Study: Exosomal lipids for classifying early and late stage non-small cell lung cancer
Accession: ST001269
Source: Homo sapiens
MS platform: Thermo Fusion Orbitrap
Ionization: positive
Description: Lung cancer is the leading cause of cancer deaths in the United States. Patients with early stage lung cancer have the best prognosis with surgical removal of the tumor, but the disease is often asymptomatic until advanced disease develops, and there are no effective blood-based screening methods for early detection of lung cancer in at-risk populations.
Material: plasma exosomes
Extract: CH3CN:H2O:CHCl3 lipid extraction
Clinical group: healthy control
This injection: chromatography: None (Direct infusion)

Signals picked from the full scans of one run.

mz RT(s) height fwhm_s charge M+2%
685.415 472 2.8e5 205 - -
760.585 472 9.9e4 48 - -
669.441 472 4.6e4 65 - -
647.459 478 8.9e5 210 1 10
695.499 478 3.1e4 59 - -
879.821 478 3.1e4 32 - -
379.916 483 7.1e4 140 - -
436.870 483 5.0e4 113 - -
676.864 483 4.3e4 81 - -
312.326 483 4.1e4 97 - -
301.211 483 3.6e4 86 - -
709.136 483 3.3e4 43 - -
587.088 483 2.8e4 43 - -
472.902 488 6.1e4 54 - -
628.859 488 5.0e4 54 - -
626.844 488 4.2e4 140 - -
424.897 488 3.7e4 54 - -
708.820 488 3.0e4 38 - -
685.207 494 4.1e4 65 - -
372.105 494 3.9e4 102 - -
683.490 494 3.1e4 22 - -
465.143 499 5.5e4 210 - -
492.884 499 4.7e4 70 - -
641.149 499 3.9e4 54 - -
828.809 499 3.6e4 70 - -
696.847 499 3.6e4 32 - -
635.880 499 3.6e4 43 - -
288.922 499 3.4e4 59 - -
464.150 499 3.1e4 38 - -
906.826 499 3.0e4 32 - -
560.872 505 5.8e4 86 - -
505.863 505 3.8e4 32 - -
356.069 510 4.4e4 48 - -
422.882 510 4.2e4 54 - -
614.819 510 3.2e4 32 - -
777.812 510 2.7e4 48 - -
173.449 515 1.5e5 70 - -
539.162 515 3.5e4 65 - -
876.801 521 1.7e5 97 - -
1212.400 521 5.3e4 38 - -
878.816 521 5.1e4 97 - -
895.715 521 4.8e4 253 - -
896.770 521 4.4e4 135 - -
281.211 521 4.3e4 102 - -
239.162 521 3.7e4 129 - -
388.394 521 3.5e4 92 - -
233.154 521 3.3e4 65 - -
582.416 521 3.1e4 32 - -
300.202 526 1.9e6 43 - -
703.416 526 5.0e4 162 - -
290.296 526 5.0e4 194 - -
362.330 526 4.9e4 140 - -
612.101 526 4.9e4 43 - -
305.157 526 4.5e4 43 - -
200.126 526 4.4e4 65 - -
536.613 526 4.3e4 183 - -
494.405 526 4.2e4 129 - -
286.186 526 4.1e4 59 - -
392.288 526 4.0e4 86 - -
325.201 526 3.7e4 32 - -
668.624 526 3.6e4 81 - -
458.322 526 3.6e4 81 - -
236.177 526 3.5e4 59 - -
420.319 526 3.4e4 167 - -
376.319 526 3.2e4 32 - -
354.337 526 3.2e4 108 - -
703.408 526 3.2e4 43 - -
273.185 526 3.1e4 65 - -
459.351 526 3.0e4 27 - -
310.238 532 3.9e4 48 - -
359.256 532 3.7e4 27 - -
396.278 532 3.7e4 32 - -
242.284 537 3.9e4 38 - -
621.445 537 3.5e4 43 - -
311.222 542 3.1e4 75 - -
218.139 548 2.9e4 81 - -
538.431 553 4.2e4 38 - -
876.801 559 1.3e5 48 - -
669.637 559 3.9e4 167 - -
217.180 559 3.4e4 27 - -
546.831 564 3.3e4 38 - -
499.905 575 3.8e4 70 - -
404.914 575 3.6e4 43 - -
213.149 575 3.3e4 70 - -
703.867 575 2.8e4 43 - -
573.161 580 4.4e4 183 - -
696.847 580 4.0e4 43 - -
709.136 580 3.6e4 38 - -
204.093 580 3.5e4 70 - -
768.708 580 3.4e4 43 - -
300.202 585 2.0e6 59 - -
1000.788 585 5.4e4 178 - -
1212.035 585 4.6e4 54 - -
811.561 585 4.4e4 92 - -
257.100 585 3.7e4 38 - -
183.102 585 3.6e4 65 - -
881.757 585 3.1e4 48 - -
540.330 591 4.3e4 48 - -
694.832 591 3.4e4 70 - -
635.880 596 4.0e4 43 - -
329.243 596 3.7e4 86 - -
378.900 602 5.1e4 70 - -
641.149 602 4.6e4 75 - -
505.863 602 4.0e4 43 - -
682.806 602 3.7e4 38 - -
437.875 602 3.6e4 70 - -
614.819 602 3.3e4 43 - -
424.897 607 4.9e4 70 - -
